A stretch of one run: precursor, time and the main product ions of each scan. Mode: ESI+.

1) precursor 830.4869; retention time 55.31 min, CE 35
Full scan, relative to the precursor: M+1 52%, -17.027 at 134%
mz:773.253 int:999;
mz:566.114 int:644;
mz:547.947 int:533;
mz:527.302 int:867;
mz:435.141 int:390

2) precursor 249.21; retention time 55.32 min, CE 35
mz:240.067 int:109;
mz:231.067 int:658;
mz:222.230 int:31;
mz:221.044 int:106;
mz:218.958 int:45;
mz:206.979 int:94;
mz:203.062 int:79;
mz:192.992 int:21;
mz:189.033 int:141;
mz:185.139 int:32;
mz:174.954 int:104;
mz:172.894 int:999;
mz:158.891 int:59;
mz:139.152 int:21;
mz:117.114 int:81;
mz:114.951 int:370;
mz:100.856 int:36;
mz:95.019 int:44

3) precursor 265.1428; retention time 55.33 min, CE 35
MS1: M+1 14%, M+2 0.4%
mz:247.029 int:872;
mz:229.116 int:379;
mz:219.150 int:131;
mz:211.187 int:22;
mz:209.091 int:999;
mz:205.037 int:631;
mz:203.113 int:22;
mz:201.105 int:235;
mz:190.942 int:76;
mz:188.981 int:25;
mz:187.055 int:167;
mz:185.114 int:61;
mz:181.070 int:189;
mz:177.170 int:93;
mz:173.122 int:90;
mz:163.091 int:117;
mz:161.068 int:29;
mz:159.125 int:43;
mz:153.004 int:120;
mz:151.037 int:135;
mz:149.123 int:26;
mz:145.102 int:31;
mz:137.043 int:23;
mz:135.058 int:35;
mz:121.044 int:27;
mz:119.038 int:28;
mz:111.008 int:24;
mz:108.983 int:44;
mz:97.049 int:27

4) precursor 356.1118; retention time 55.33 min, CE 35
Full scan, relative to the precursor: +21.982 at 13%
mz:339.405 int:71;
mz:338.162 int:999;
mz:337.359 int:160;
mz:328.279 int:29;
mz:326.275 int:82;
mz:321.191 int:28;
mz:320.164 int:517;
mz:314.993 int:32;
mz:314.188 int:163;
mz:310.185 int:55;
mz:285.248 int:35;
mz:268.302 int:20;
mz:266.000 int:57;
mz:216.108 int:56;
mz:177.953 int:42;
mz:176.000 int:46;
mz:163.048 int:256;
mz:162.016 int:418;
mz:160.991 int:824;
mz:133.046 int:100;
mz:131.011 int:39;
mz:129.948 int:21

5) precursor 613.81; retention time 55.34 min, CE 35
mz:596.055 int:260;
mz:594.966 int:999;
mz:592.198 int:51;
mz:584.623 int:272;
mz:583.592 int:319;
mz:577.437 int:256;
mz:576.223 int:133;
mz:569.785 int:146;
mz:567.374 int:155;
mz:560.163 int:127;
mz:554.534 int:209;
mz:553.042 int:155;
mz:550.127 int:104;
mz:547.161 int:59;
mz:543.355 int:68;
mz:538.768 int:47;
mz:524.243 int:48;
mz:523.275 int:740;
mz:517.113 int:318;
mz:513.406 int:129;
mz:503.365 int:171;
mz:493.212 int:118;
mz:463.455 int:51;
mz:452.393 int:81;
mz:451.129 int:67;
mz:448.204 int:180;
mz:433.070 int:140;
mz:417.427 int:55;
mz:407.979 int:225;
mz:397.184 int:173;
mz:393.315 int:163;
mz:379.340 int:97;
mz:357.325 int:211;
mz:339.324 int:135;
mz:301.022 int:92;
mz:297.048 int:175

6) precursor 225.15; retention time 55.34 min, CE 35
mz:208.193 int:34;
mz:207.033 int:999;
mz:197.084 int:63;
mz:189.024 int:49;
mz:183.904 int:25;
mz:180.952 int:35;
mz:167.095 int:75;
mz:165.052 int:112;
mz:127.023 int:29;
mz:123.089 int:55;
mz:109.050 int:49;
mz:98.964 int:90

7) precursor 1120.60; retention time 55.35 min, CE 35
mz:1102.663 int:999;
mz:1066.950 int:148;
mz:1021.447 int:67;
mz:990.064 int:349;
mz:981.539 int:199;
mz:958.146 int:231;
mz:889.947 int:216;
mz:860.549 int:185;
mz:767.601 int:261;
mz:739.392 int:400;
mz:728.471 int:344

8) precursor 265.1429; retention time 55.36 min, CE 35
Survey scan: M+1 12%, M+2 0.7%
mz:247.154 int:932;
mz:229.069 int:430;
mz:219.111 int:199;
mz:211.186 int:27;
mz:209.014 int:999;
mz:207.143 int:23;
mz:205.065 int:649;
mz:203.140 int:31;
mz:201.165 int:231;
mz:191.004 int:102;
mz:189.093 int:28;
mz:187.061 int:146;
mz:185.154 int:99;
mz:181.117 int:137;
mz:177.105 int:92;
mz:173.182 int:79;
mz:165.031 int:20;
mz:163.093 int:161;
mz:161.195 int:20;
mz:159.159 int:31;
mz:153.058 int:78;
mz:151.057 int:130;
mz:149.058 int:25;
mz:147.105 int:27;
mz:145.002 int:56;
mz:134.953 int:25;
mz:119.110 int:35;
mz:111.059 int:28;
mz:109.025 int:35;
mz:97.041 int:20

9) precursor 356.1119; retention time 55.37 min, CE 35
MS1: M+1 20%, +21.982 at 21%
mz:339.000 int:37;
mz:338.088 int:999;
mz:337.309 int:124;
mz:326.153 int:104;
mz:320.239 int:376;
mz:314.141 int:100;
mz:310.241 int:39;
mz:285.270 int:24;
mz:216.069 int:36;
mz:178.140 int:25;
mz:175.873 int:32;
mz:163.012 int:227;
mz:162.015 int:382;
mz:160.990 int:755;
mz:147.075 int:26;
mz:133.079 int:42;
mz:131.063 int:41

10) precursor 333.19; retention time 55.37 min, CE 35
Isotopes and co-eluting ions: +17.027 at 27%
mz:316.259 int:82;
mz:315.172 int:999;
mz:305.070 int:42;
mz:297.034 int:308;
mz:288.912 int:33;
mz:287.206 int:141;
mz:278.936 int:39;
mz:275.284 int:28;
mz:273.332 int:54;
mz:261.275 int:66;
mz:257.116 int:35;
mz:244.105 int:30;
mz:234.955 int:21;
mz:219.201 int:46;
mz:217.163 int:54;
mz:205.037 int:193;
mz:189.043 int:81;
mz:187.110 int:142;
mz:171.072 int:112;
mz:153.036 int:62;
mz:144.918 int:42;
mz:135.008 int:23;
mz:127.025 int:101;
mz:109.092 int:26;
mz:96.871 int:22

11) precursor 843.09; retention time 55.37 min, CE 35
mz:825.440 int:999;
mz:824.493 int:349;
mz:813.169 int:141;
mz:805.072 int:437;
mz:796.999 int:107;
mz:776.708 int:217;
mz:763.348 int:54;
mz:724.311 int:139;
mz:721.978 int:63;
mz:687.445 int:116;
mz:680.459 int:32;
mz:561.459 int:123;
mz:478.248 int:82;
mz:410.842 int:119;
mz:395.004 int:89;
mz:315.844 int:142

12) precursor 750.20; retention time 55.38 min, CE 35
mz:738.986 int:999;
mz:732.464 int:201;
mz:730.468 int:61;
mz:729.295 int:351;
mz:718.330 int:93;
mz:714.622 int:303;
mz:713.947 int:299;
mz:706.735 int:384;
mz:705.668 int:127;
mz:696.772 int:74;
mz:677.693 int:239;
mz:670.164 int:90;
mz:588.647 int:202;
mz:586.790 int:138;
mz:504.429 int:300;
mz:479.351 int:158;
mz:446.209 int:82

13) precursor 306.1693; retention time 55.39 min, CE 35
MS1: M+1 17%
mz:297.181 int:194;
mz:292.099 int:146;
mz:289.079 int:141;
mz:288.223 int:999;
mz:279.125 int:92;
mz:278.023 int:179;
mz:270.985 int:305;
mz:265.238 int:690;
mz:260.115 int:158;
mz:256.855 int:40;
mz:250.027 int:178;
mz:246.143 int:40;
mz:234.959 int:164;
mz:224.001 int:96;
mz:219.102 int:65;
mz:218.213 int:335;
mz:198.945 int:83;
mz:184.830 int:226;
mz:183.123 int:275;
mz:179.945 int:96;
mz:177.998 int:203;
mz:177.055 int:144;
mz:170.858 int:70;
mz:167.067 int:40;
mz:156.982 int:50;
mz:154.915 int:228;
mz:147.169 int:60;
mz:139.090 int:83;
mz:126.967 int:78

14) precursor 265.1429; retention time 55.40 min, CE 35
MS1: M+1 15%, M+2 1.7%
mz:248.154 int:999;
mz:230.012 int:410;
mz:222.231 int:21;
mz:220.172 int:203;
mz:212.199 int:37;
mz:210.083 int:698;
mz:209.076 int:296;
mz:206.170 int:543;
mz:202.157 int:264;
mz:192.078 int:49;
mz:191.198 int:47;
mz:190.219 int:33;
mz:188.104 int:78;
mz:187.075 int:31;
mz:186.119 int:39;
mz:182.092 int:172;
mz:181.027 int:98;
mz:178.062 int:115;
mz:176.188 int:29;
mz:175.043 int:23;
mz:174.156 int:85;
mz:172.891 int:20;
mz:171.155 int:25;
mz:164.063 int:121;
mz:163.143 int:56;
mz:158.115 int:31;
mz:154.057 int:84;
mz:153.095 int:75;
mz:151.978 int:74;
mz:151.005 int:70;
mz:149.898 int:32;
mz:122.024 int:35;
mz:111.944 int:29;
mz:110.912 int:28;
mz:109.870 int:50;
mz:107.990 int:21

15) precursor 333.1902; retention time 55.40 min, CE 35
mz:317.199 int:74;
mz:316.213 int:71;
mz:315.033 int:999;
mz:306.189 int:84;
mz:305.162 int:28;
mz:296.989 int:405;
mz:289.297 int:72;
mz:287.146 int:210;
mz:282.334 int:25;
mz:279.213 int:59;
mz:273.130 int:52;
mz:266.191 int:45;
mz:264.923 int:24;
mz:257.260 int:48;
mz:253.284 int:28;
mz:249.265 int:21;
mz:235.046 int:106;
mz:231.133 int:75;
mz:217.121 int:208;
mz:205.123 int:97;
mz:201.235 int:55;
mz:195.103 int:39;
mz:188.950 int:57;
mz:186.996 int:123;
mz:171.035 int:156;
mz:168.882 int:48;
mz:165.057 int:82;
mz:162.954 int:47;
mz:153.053 int:168;
mz:147.140 int:25;
mz:145.049 int:51;
mz:140.173 int:39;
mz:126.949 int:78;
mz:97.030 int:91

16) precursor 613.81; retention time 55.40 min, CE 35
mz:605.390 int:93;
mz:604.391 int:89;
mz:597.304 int:135;
mz:596.178 int:659;
mz:595.295 int:999;
mz:577.544 int:177;
mz:575.469 int:290;
mz:570.266 int:64;
mz:569.368 int:285;
mz:567.006 int:62;
mz:559.482 int:77;
mz:548.090 int:300;
mz:545.567 int:120;
mz:542.203 int:338;
mz:541.161 int:127;
mz:525.333 int:84;
mz:521.474 int:109;
mz:499.399 int:106;
mz:493.156 int:219;
mz:482.372 int:98;
mz:472.399 int:437;
mz:467.422 int:86;
mz:452.954 int:144;
mz:452.045 int:168;
mz:443.342 int:309;
mz:437.315 int:170;
mz:434.345 int:99;
mz:433.452 int:101;
mz:413.075 int:159;
mz:365.407 int:94;
mz:349.086 int:96;
mz:345.265 int:80;
mz:288.007 int:65;
mz:274.979 int:92;
mz:255.116 int:117;
mz:188.105 int:166

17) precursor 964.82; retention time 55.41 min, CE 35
mz:931.041 int:999;
mz:928.680 int:150;
mz:905.242 int:551;
mz:805.787 int:195;
mz:804.425 int:254;
mz:712.089 int:683;
mz:709.204 int:188;
mz:685.046 int:270;
mz:551.252 int:123;
mz:443.453 int:252;
mz:360.061 int:113;
mz:339.385 int:442

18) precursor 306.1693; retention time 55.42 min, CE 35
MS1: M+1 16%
mz:299.141 int:26;
mz:292.214 int:142;
mz:289.071 int:651;
mz:288.059 int:999;
mz:283.063 int:57;
mz:275.040 int:124;
mz:273.000 int:22;
mz:271.054 int:80;
mz:270.184 int:158;
mz:265.043 int:107;
mz:264.006 int:97;
mz:260.160 int:300;
mz:257.071 int:156;
mz:243.050 int:49;
mz:240.038 int:28;
mz:236.767 int:30;
mz:235.831 int:33;
mz:234.263 int:39;
mz:230.073 int:28;
mz:225.177 int:23;
mz:217.934 int:21;
mz:216.168 int:59;
mz:208.185 int:23;
mz:204.031 int:35;
mz:202.196 int:33;
mz:200.028 int:49;
mz:180.133 int:167;
mz:178.074 int:144;
mz:177.013 int:251;
mz:160.982 int:35;
mz:154.941 int:34;
mz:153.083 int:66;
mz:149.025 int:36;
mz:143.982 int:20

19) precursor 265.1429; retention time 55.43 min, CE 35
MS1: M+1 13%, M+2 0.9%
mz:248.152 int:999;
mz:230.113 int:355;
mz:220.179 int:185;
mz:212.201 int:21;
mz:210.069 int:607;
mz:208.994 int:280;
mz:208.187 int:52;
mz:206.111 int:501;
mz:205.242 int:197;
mz:204.232 int:78;
mz:202.136 int:184;
mz:194.025 int:29;
mz:192.006 int:63;
mz:188.832 int:21;
mz:188.195 int:98;
mz:186.226 int:78;
mz:182.047 int:185;
mz:180.902 int:105;
mz:178.106 int:62;
mz:174.185 int:77;
mz:163.965 int:119;
mz:163.126 int:81;
mz:160.121 int:25;
mz:159.002 int:21;
mz:154.044 int:63;
mz:153.067 int:58;
mz:152.066 int:108;
mz:151.127 int:69;
mz:150.013 int:23;
mz:147.988 int:28;
mz:145.992 int:41;
mz:139.179 int:23;
mz:108.960 int:35

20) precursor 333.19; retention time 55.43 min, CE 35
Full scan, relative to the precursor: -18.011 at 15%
mz:316.112 int:43;
mz:315.115 int:999;
mz:297.066 int:227;
mz:287.098 int:40;
mz:277.066 int:24;
mz:273.015 int:27;
mz:266.234 int:56;
mz:260.958 int:52;
mz:247.101 int:22;
mz:242.154 int:34;
mz:219.144 int:59;
mz:217.230 int:25;
mz:207.049 int:37;
mz:204.987 int:197;
mz:197.244 int:22;
mz:188.867 int:68;
mz:187.019 int:113;
mz:171.049 int:140;
mz:153.117 int:78;
mz:144.816 int:97;
mz:135.061 int:22;
mz:126.955 int:108;
mz:108.964 int:34

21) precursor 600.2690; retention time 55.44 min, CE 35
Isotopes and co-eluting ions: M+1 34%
mz:582.207 int:34;
mz:454.389 int:76;
mz:438.302 int:999;
mz:436.201 int:75;
mz:420.350 int:287

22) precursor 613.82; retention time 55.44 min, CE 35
mz:600.541 int:173;
mz:599.351 int:181;
mz:596.436 int:449;
mz:595.115 int:999;
mz:585.249 int:225;
mz:584.021 int:313;
mz:578.592 int:150;
mz:577.266 int:672;
mz:570.401 int:72;
mz:569.725 int:356;
mz:560.042 int:95;
mz:553.380 int:385;
mz:494.596 int:109;
mz:488.369 int:192;
mz:485.209 int:101;
mz:476.082 int:194;
mz:470.080 int:569;
mz:469.158 int:280;
mz:468.109 int:227;
mz:466.253 int:335;
mz:460.396 int:418;
mz:452.374 int:305;
mz:449.463 int:121;
mz:445.174 int:169;
mz:440.665 int:182;
mz:433.311 int:211;
mz:422.199 int:85;
mz:411.153 int:423;
mz:407.058 int:125;
mz:359.048 int:67;
mz:341.411 int:350;
mz:337.356 int:222;
mz:319.320 int:110;
mz:239.277 int:162

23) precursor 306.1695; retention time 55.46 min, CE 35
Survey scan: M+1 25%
mz:288.195 int:999;
mz:271.060 int:660;
mz:269.957 int:344;
mz:265.223 int:458;
mz:242.782 int:531;
mz:218.257 int:205;
mz:178.225 int:153;
mz:177.052 int:302;
mz:119.048 int:301

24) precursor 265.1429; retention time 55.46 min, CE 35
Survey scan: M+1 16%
mz:257.208 int:55;
mz:248.136 int:999;
mz:238.225 int:63;
mz:230.105 int:342;
mz:224.998 int:42;
mz:224.221 int:46;
mz:220.004 int:160;
mz:210.055 int:501;
mz:209.087 int:170;
mz:206.059 int:596;
mz:202.140 int:255;
mz:192.056 int:43;
mz:189.235 int:25;
mz:188.122 int:197;
mz:187.160 int:43;
mz:182.111 int:166;
mz:180.886 int:74;
mz:178.177 int:124;
mz:174.114 int:91;
mz:166.218 int:22;
mz:163.913 int:24;
mz:163.096 int:25;
mz:154.081 int:27;
mz:152.979 int:31;
mz:151.120 int:30;
mz:150.047 int:29;
mz:148.102 int:25;
mz:146.934 int:34;
mz:135.173 int:39;
mz:121.889 int:41;
mz:114.048 int:40;
mz:110.097 int:24;
mz:108.921 int:21;
mz:107.970 int:23;
mz:99.003 int:24

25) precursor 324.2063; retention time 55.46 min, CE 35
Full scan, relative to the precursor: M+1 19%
mz:268.224 int:999

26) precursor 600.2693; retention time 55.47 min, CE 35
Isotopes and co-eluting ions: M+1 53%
mz:582.398 int:35;
mz:454.288 int:81;
mz:438.293 int:999;
mz:436.275 int:43;
mz:420.352 int:268

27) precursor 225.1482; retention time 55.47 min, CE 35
mz:216.194 int:22;
mz:208.126 int:43;
mz:207.091 int:999;
mz:189.023 int:133;
mz:183.895 int:39;
mz:180.916 int:213;
mz:179.065 int:63;
mz:169.043 int:53;
mz:167.127 int:146;
mz:165.167 int:73;
mz:151.108 int:30;
mz:149.117 int:76;
mz:147.067 int:43;
mz:123.067 int:128;
mz:111.035 int:63;
mz:108.998 int:217;
mz:98.994 int:95

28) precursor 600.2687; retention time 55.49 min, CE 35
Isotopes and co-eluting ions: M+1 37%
mz:454.400 int:56;
mz:438.356 int:999;
mz:436.295 int:74;
mz:420.359 int:205

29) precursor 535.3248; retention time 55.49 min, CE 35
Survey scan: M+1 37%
mz:525.869 int:345;
mz:517.888 int:338;
mz:516.939 int:999;
mz:515.901 int:445;
mz:499.674 int:226;
mz:492.257 int:96;
mz:458.991 int:157;
mz:453.230 int:124;
mz:451.190 int:113;
mz:439.105 int:157;
mz:438.393 int:197;
mz:365.240 int:148;
mz:364.101 int:94;
mz:361.315 int:178;
mz:318.315 int:323;
mz:296.034 int:287;
mz:294.093 int:164

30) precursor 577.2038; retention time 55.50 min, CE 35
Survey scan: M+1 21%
mz:561.905 int:572;
mz:559.934 int:999;
mz:558.525 int:308;
mz:541.495 int:833;
mz:532.075 int:395;
mz:531.192 int:150;
mz:528.417 int:104;
mz:523.585 int:464;
mz:519.221 int:241;
mz:509.150 int:432;
mz:503.441 int:116;
mz:475.398 int:128;
mz:463.252 int:529;
mz:456.804 int:272;
mz:450.245 int:299;
mz:415.401 int:150;
mz:395.090 int:230;
mz:383.359 int:173;
mz:379.160 int:253;
mz:376.386 int:265;
mz:368.117 int:296;
mz:257.321 int:219;
mz:228.120 int:195;
mz:211.105 int:207

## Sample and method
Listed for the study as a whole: food metagenome, blank sample
MS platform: LTQ-FT (Thermo Fisher Scientific)
This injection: organism: food metagenome; food: Honey
Study: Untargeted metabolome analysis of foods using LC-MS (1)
